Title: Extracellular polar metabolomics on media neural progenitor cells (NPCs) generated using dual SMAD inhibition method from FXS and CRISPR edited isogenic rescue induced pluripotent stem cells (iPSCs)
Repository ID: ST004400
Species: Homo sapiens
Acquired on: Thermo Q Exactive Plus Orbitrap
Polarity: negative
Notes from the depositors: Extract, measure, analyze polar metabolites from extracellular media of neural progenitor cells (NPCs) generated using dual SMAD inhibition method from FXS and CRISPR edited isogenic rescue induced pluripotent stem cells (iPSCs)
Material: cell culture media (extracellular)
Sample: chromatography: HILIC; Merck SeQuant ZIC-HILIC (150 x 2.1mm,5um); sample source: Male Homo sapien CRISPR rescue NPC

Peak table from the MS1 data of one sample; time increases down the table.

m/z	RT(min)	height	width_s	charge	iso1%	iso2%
84.019	0.93	9.6e4	12	-	-	-
139.039	0.93	9.3e4	104	-	-	-
125.071	0.93	9.0e4	10	-	-	-
215.093	0.93	8.6e4	38	-	-	-
93.044	0.93	7.8e4	7	-	-	-
144.019	0.93	7.2e4	14	-	-	-
126.030	0.93	7.0e4	35	-	-	-
149.082	0.93	7.0e4	7	-	-	-
139.014	0.93	6.9e4	10	-	-	-
187.081	0.93	6.2e4	7	-	-	-
137.046	0.95	7.9e4	19	-	-	-
73.016	0.95	7.6e4	48	-	-	-
94.982	0.95	5.9e4	9	-	-	-
187.098	0.97	8.8e4	30	-	-	-
175.025	0.97	8.0e4	16	-	-	-
103.002	1.05	8.3e4	22	-	-	-
189.041	1.09	1.0e5	14	-	-	-
167.045	1.09	6.7e4	26	-	-	-
181.050	1.09	6.0e4	12	-	-	-
101.023	1.12	6.7e5	49	-	-	-
131.043	1.12	1.1e5	10	-	-	-
172.070	1.12	1.0e5	13	-	-	-
115.014	1.12	1.0e5	13	-	-	-
215.093	1.12	9.8e4	12	-	-	-
190.061	1.12	9.5e4	76	-	-	-
217.073	1.12	9.1e4	29	-	-	-
160.070	1.12	8.8e4	10	-	-	-
106.036	1.12	8.8e4	23	-	-	-
197.082	1.12	8.8e4	30	-	-	-
170.046	1.12	8.5e4	48	-	-	-
220.084	1.12	8.2e4	10	-	-	-
92.032	1.12	8.1e4	13	-	-	-
215.068	1.12	7.2e4	9	-	-	-
216.052	1.12	7.1e4	12	-	-	-
186.041	1.12	6.9e4	12	-	-	-
164.065	1.12	6.7e4	12	-	-	-
258.100	1.12	6.2e4	7	-	-	-
201.041	1.12	6.0e4	12	-	-	-
155.035	1.14	1.4e5	13	-	-	-
123.030	1.14	9.5e4	9	-	-	-
117.045	1.14	9.2e4	22	-	-	-
122.071	1.14	8.9e4	26	-	-	-
180.077	1.14	8.8e4	37	-	-	-
115.029	1.14	8.3e4	10	-	-	-
153.066	1.14	7.2e4	52	-	-	-
187.098	1.14	6.6e4	10	-	-	-
174.041	1.14	6.2e4	17	-	-	-
113.023	1.17	7.2e5	45	-	-	-
158.054	1.17	9.7e4	12	-	-	-
93.044	1.17	8.0e4	29	-	-	-
149.993	1.17	7.8e4	40	-	-	-
154.061	1.17	7.7e4	33	-	-	-
219.088	1.17	7.4e4	6	-	-	-
164.057	1.17	7.2e4	13	-	-	-
106.043	1.17	6.8e4	12	-	-	-
164.034	1.17	6.7e4	16	-	-	-
149.071	1.17	6.6e4	27	-	-	-
226.084	1.17	6.3e4	4	-	-	-
122.054	1.17	6.1e4	7	-	-	-
137.054	1.17	6.1e4	9	-	-	-
181.071	1.17	5.9e4	23	-	-	-
149.054	1.19	8.2e4	17	-	-	-
144.019	1.19	7.6e4	12	-	-	-
131.035	1.21	5.7e5	7	-	-	-
76.003	1.21	3.1e5	13	-	-	-
100.998	1.21	1.4e5	12	-	-	-
118.008	1.21	7.5e4	49	-	-	-
162.959	1.21	6.9e4	9	-	-	-
80.010	1.21	6.1e4	12	-	-	-
207.012	1.21	5.9e4	13	-	-	-
179.034	1.24	8.7e4	22	-	-	-
152.038	1.26	6.9e4	22	-	-	-
139.014	1.26	6.1e4	6	-	-	-
154.983	1.29	8.6e4	25	-	-	-
127.003	1.29	8.1e4	62	-	-	-
146.045	1.29	6.1e4	6	-	-	-
168.049	1.31	7.5e4	64	-	-	-
134.972	1.36	7.6e4	39	-	-	-
116.958	1.36	5.9e4	16	-	-	-
172.070	1.38	9.8e4	25	-	-	-
201.089	1.38	8.8e4	10	-	-	-
149.054	1.38	8.0e4	9	-	-	-
133.991	1.38	7.9e4	82	-	-	-
135.038	1.38	7.4e4	7	-	-	-
158.054	1.38	7.4e4	9	-	-	-
122.054	1.38	7.2e4	7	-	-	-
121.059	1.38	7.2e4	25	-	-	-
79.029	1.38	7.0e4	23	-	-	-
103.002	1.38	6.9e4	22	-	-	-
175.025	1.38	6.8e4	23	-	-	-
218.104	1.38	6.8e4	17	-	-	-
144.019	1.38	6.6e4	7	-	-	-
139.061	1.38	6.4e4	10	-	-	-
197.092	1.38	6.3e4	27	-	-	-
124.014	1.38	6.2e4	9	-	-	-
92.032	1.41	8.0e4	16	-	-	-
123.030	1.41	6.8e4	9	-	-	-
138.055	1.41	6.7e4	14	-	-	-
84.044	1.41	6.6e4	19	-	-	-
160.070	1.41	6.4e4	7	-	-	-
